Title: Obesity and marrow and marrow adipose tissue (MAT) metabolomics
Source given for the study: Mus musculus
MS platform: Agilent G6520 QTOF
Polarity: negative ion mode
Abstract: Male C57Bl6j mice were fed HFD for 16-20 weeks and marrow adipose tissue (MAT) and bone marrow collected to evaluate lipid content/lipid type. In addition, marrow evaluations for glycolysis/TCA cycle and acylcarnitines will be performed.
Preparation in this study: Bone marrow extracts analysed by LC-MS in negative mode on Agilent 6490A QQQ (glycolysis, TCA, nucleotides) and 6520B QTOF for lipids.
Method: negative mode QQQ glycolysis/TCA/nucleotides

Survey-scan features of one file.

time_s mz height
641 270.900 5.9e2
641 503.278 5.1e2
641 621.324 4.7e2
641 259.925 3.7e2
642 311.908 4.4e2
642 311.169 3.6e2
643 316.064 8.4e2
643 488.274 7.0e2
643 527.279 3.9e2
644 402.999 4.9e2
644 472.251 4.3e2
644 356.999 4.1e2
645 337.899 3.6e2
646 269.249 6.8e2
646 388.131 5.6e2
646 290.908 5.5e2
646 415.182 4.0e2
647 266.806 4.7e2
647 172.840 4.0e2
647 430.976 3.5e2
648 174.958 5.1e2
650 253.222 5.4e2
651 227.200 5.5e2
651 372.137 4.3e2
652 486.252 6.7e2
652 257.934 4.5e2
653 488.273 4.5e2
653 314.904 3.5e2
654 279.236 7.4e2
655 348.872 5.1e2
655 513.291 4.6e2
656 174.954 6.8e2
657 486.257 6.4e2
658 331.107 6.0e2
658 153.869 5.8e2
658 59.013 4.4e2
659 304.064 6.4e2
659 276.053 6.1e2
660 472.254 4.8e2
660 585.347 4.3e2
660 290.908 4.1e2
661 489.274 6.9e2
661 367.068 5.7e2
661 388.133 5.5e2
661 517.276 4.6e2
661 527.278 4.0e2
662 176.044 5.4e2
662 172.840 3.9e2
663 171.138 4.2e2
663 130.087 3.6e2
664 331.102 6.4e2
664 389.120 4.5e2
665 168.990 4.6e2
666 513.288 3.6e2
667 248.044 8.1e2
667 116.072 6.9e2
667 294.892 4.3e2
667 365.888 4.2e2
670 152.887 3.5e2
671 227.202 8.0e2
671 331.101 6.6e2
671 172.842 4.3e2
671 390.131 3.8e2
673 311.908 5.1e2
674 419.213 4.0e2
674 663.338 3.8e2
675 513.288 5.7e2
675 250.980 5.7e2
676 372.134 4.6e2
676 340.041 3.4e2
677 261.057 6.9e2
677 388.136 5.6e2
677 253.218 5.6e2
677 358.156 3.5e2
678 486.249 7.2e2
678 173.958 5.7e2
678 290.908 5.4e2
678 155.865 4.4e2
679 621.321 5.4e2
679 585.348 4.5e2
679 458.224 4.0e2
680 635.357 3.8e2
681 257.930 7.2e2
681 288.068 6.9e2
681 370.868 4.9e2
682 472.251 6.9e2
682 415.182 4.5e2
683 316.061 8.3e2
683 463.271 5.3e2
683 530.311 3.8e2
684 366.888 8.2e2
684 396.870 6.0e2
684 171.136 4.7e2
685 293.894 6.9e2
685 289.909 5.1e2
685 282.253 3.8e2
687 372.138 4.4e2
687 527.281 4.3e2
688 288.071 5.2e2
688 317.094 4.8e2
688 130.992 3.9e2
688 59.015 3.8e2
689 311.910 5.8e2
690 445.231 3.9e2
692 347.091 6.3e2
692 365.889 4.7e2
692 135.896 4.7e2
693 444.243 5.1e2
693 272.886 4.9e2
694 330.922 5.3e2
694 462.269 4.7e2
694 585.345 4.1e2
695 176.046 6.5e2
695 504.279 3.5e2
696 366.892 7.8e2
696 311.907 6.0e2
696 367.069 5.7e2
697 136.892 8.6e2
698 261.057 7.1e2
698 513.292 5.8e2
698 168.990 4.6e2
699 194.907 7.2e2
699 488.276 6.5e2
699 174.840 4.2e2
699 358.156 3.9e2
700 153.868 7.4e2
700 388.134 6.5e2
700 727.358 3.5e2
701 288.067 6.3e2
701 663.338 4.9e2
701 389.127 4.8e2
702 288.071 6.2e2
702 318.068 4.1e2
703 484.239 3.8e2
705 513.299 6.5e2
705 472.248 6.3e2
705 543.279 4.4e2
705 463.271 4.2e2
705 471.260 3.8e2
705 257.926 3.5e2
706 488.267 6.5e2
707 289.910 7.3e2
707 389.121 5.0e2
707 330.917 4.2e2
708 250.977 6.3e2
708 331.103 6.1e2
708 306.068 4.4e2
708 352.859 4.0e2
709 348.872 6.6e2
709 253.022 6.1e2
710 502.250 5.8e2
710 293.892 4.8e2
710 317.098 4.2e2
710 289.092 3.6e2
711 209.935 8.0e2
711 248.043 6.4e2
711 119.034 5.9e2
711 474.246 5.5e2
712 250.981 6.6e2
712 585.341 4.3e2
712 390.127 4.1e2
712 635.355 3.8e2
713 472.252 7.4e2
713 473.263 3.5e2
714 504.280 4.4e2
714 367.882 3.9e2
715 248.047 8.6e2
715 388.133 6.9e2
715 326.022 6.8e2
715 341.034 6.4e2
715 389.119 5.7e2
715 365.889 5.1e2
716 486.255 6.8e2
716 174.840 4.3e2
716 445.229 3.7e2
717 486.246 7.8e2
717 311.903 5.6e2
717 462.266 4.6e2
719 253.221 5.6e2
719 259.925 4.0e2
721 367.068 4.6e2
721 59.014 3.9e2
722 472.244 6.2e2
722 288.067 5.7e2
722 531.292 5.2e2
722 150.887 4.6e2
722 311.171 4.5e2
723 402.997 6.5e2
723 253.217 4.9e2
723 241.219 4.7e2
724 261.057 6.3e2
724 341.033 5.7e2
724 527.279 5.4e2
724 272.886 4.7e2
724 172.840 3.9e2
725 501.260 6.6e2
725 445.236 4.3e2
726 513.292 7.0e2
727 502.252 6.2e2
727 176.048 5.9e2
727 517.280 5.6e2
727 421.223 3.9e2
728 304.062 6.0e2
728 155.867 5.4e2
728 294.890 4.7e2
728 460.227 3.9e2
729 276.049 8.1e2
729 503.275 8.1e2
729 515.283 7.0e2
729 463.273 5.9e2
729 663.342 5.1e2
729 390.129 3.8e2
730 488.279 7.0e2
730 365.894 3.8e2
731 389.126 3.9e2
733 585.340 7.6e2
733 325.183 6.8e2
733 329.099 6.8e2
733 463.263 5.6e2
733 311.172 5.3e2
733 257.930 4.7e2
733 471.940 4.4e2
733 661.371 3.7e2
734 248.045 7.1e2
734 290.904 6.6e2
734 317.099 6.1e2
734 367.061 3.9e2
735 259.927 4.9e2
736 176.048 6.1e2
736 372.132 5.2e2
736 174.841 4.0e2
737 488.275 7.7e2
737 472.248 6.1e2
737 473.265 4.0e2
738 471.944 4.9e2
738 527.273 4.3e2
739 348.874 8.4e2
739 331.098 5.8e2
739 444.245 5.2e2
739 172.842 4.9e2
740 402.996 6.7e2
740 168.989 5.4e2
740 637.342 3.8e2
741 358.157 5.1e2
742 330.920 5.6e2
742 661.374 4.8e2
742 504.277 3.5e2
742 330.084 3.5e2
743 462.273 4.5e2
743 365.885 3.4e2
744 329.092 8.1e2
744 317.093 5.5e2
745 119.035 7.0e2
745 341.036 5.5e2
745 198.959 4.5e2
746 446.231 4.4e2
747 176.045 6.9e2
747 517.284 4.9e2
747 253.221 4.5e2
747 462.266 4.1e2
747 671.335 4.0e2
748 472.251 6.7e2
748 293.892 4.3e2
748 235.924 3.8e2
748 458.222 3.6e2
750 279.233 8.2e2
750 463.269 7.9e2
750 269.248 6.3e2
750 530.304 6.1e2
750 241.217 5.1e2
750 490.285 4.9e2
751 227.202 7.7e2
751 270.900 7.7e2
751 257.929 6.8e2
751 663.348 4.7e2
751 504.285 4.4e2
752 155.866 5.5e2
752 289.098 4.9e2
752 288.068 4.7e2
752 352.859 4.6e2
752 415.181 4.3e2
752 474.243 3.5e2
752 141.017 3.4e2
753 389.124 6.5e2
753 250.982 6.5e2
753 367.884 4.9e2
753 329.093 4.5e2
753 390.127 4.1e2
754 174.955 8.0e2
754 530.311 5.0e2
754 293.890 4.5e2
754 433.295 4.2e2
756 253.014 5.9e2
756 317.098 4.5e2
756 261.060 3.8e2
757 488.275 7.4e2
757 248.045 6.5e2
757 331.106 6.1e2
757 372.138 3.5e2
758 515.290 7.5e2
758 253.020 4.8e2
758 330.922 4.7e2
758 514.286 4.3e2
759 272.885 7.0e2
759 473.255 4.3e2
760 270.898 7.7e2
760 472.253 5.8e2
761 635.357 6.9e2
761 329.095 6.6e2
761 458.225 4.1e2
761 259.926 3.6e2
762 513.300 6.3e2
762 293.896 4.6e2
762 329.090 4.6e2
763 727.358 4.1e2
764 209.936 6.6e2
764 661.377 5.2e2
764 458.218 4.9e2
764 119.034 4.8e2
764 250.980 6.2e2
764 155.866 5.7e2
765 396.866 7.3e2
765 445.229 5.2e2
765 661.365 4.4e2
765 347.089 4.0e2
765 446.239 3.8e2
766 505.275 4.8e2
767 529.290 8.3e2
767 515.276 7.1e2
767 326.020 6.3e2
767 211.930 4.1e2
767 471.250 3.8e2
767 637.342 3.7e2
769 433.297 4.6e2
769 172.842 4.1e2
770 270.902 6.8e2
770 173.958 6.8e2
770 317.098 4.3e2
771 341.034 5.9e2
771 396.870 4.2e2
772 290.905 6.9e2
772 388.136 5.4e2
772 356.996 3.9e2
772 360.141 3.6e2
773 293.892 6.1e2
773 347.087 5.0e2
773 158.847 3.9e2
774 472.247 6.3e2
774 306.069 3.5e2
775 529.294 8.0e2
775 331.101 5.7e2
775 462.274 5.1e2
775 174.841 4.3e2
776 176.047 5.4e2
777 513.295 7.8e2
777 282.250 4.9e2
777 419.217 4.7e2
777 474.252 4.3e2
778 253.217 4.4e2
779 290.908 6.9e2
779 198.954 6.0e2
780 311.903 6.2e2
780 241.217 4.1e2
781 502.257 6.4e2
781 431.176 4.2e2
781 304.069 3.8e2
782 531.303 4.7e2
783 530.317 6.1e2
783 174.838 4.9e2
784 326.023 7.4e2
784 272.882 5.6e2
785 253.019 5.1e2
785 288.069 4.8e2
785 172.843 3.7e2
785 314.903 3.6e2
786 289.909 7.9e2
786 294.888 5.6e2
786 248.041 5.1e2
786 304.064 5.0e2
787 293.890 6.4e2
787 462.268 5.5e2
788 444.239 7.1e2
788 501.269 6.9e2
788 407.286 3.6e2
789 486.251 6.7e2
789 433.299 5.8e2
789 543.293 4.0e2
790 341.031 5.2e2
790 235.925 3.6e2
791 388.132 5.8e2
791 290.904 5.6e2
791 663.347 5.4e2
791 490.284 4.5e2
791 418.232 4.5e2
791 637.345 3.8e2
791 491.266 3.5e2
792 209.934 7.6e2
792 419.211 6.1e2
792 329.091 5.4e2
792 471.254 3.5e2
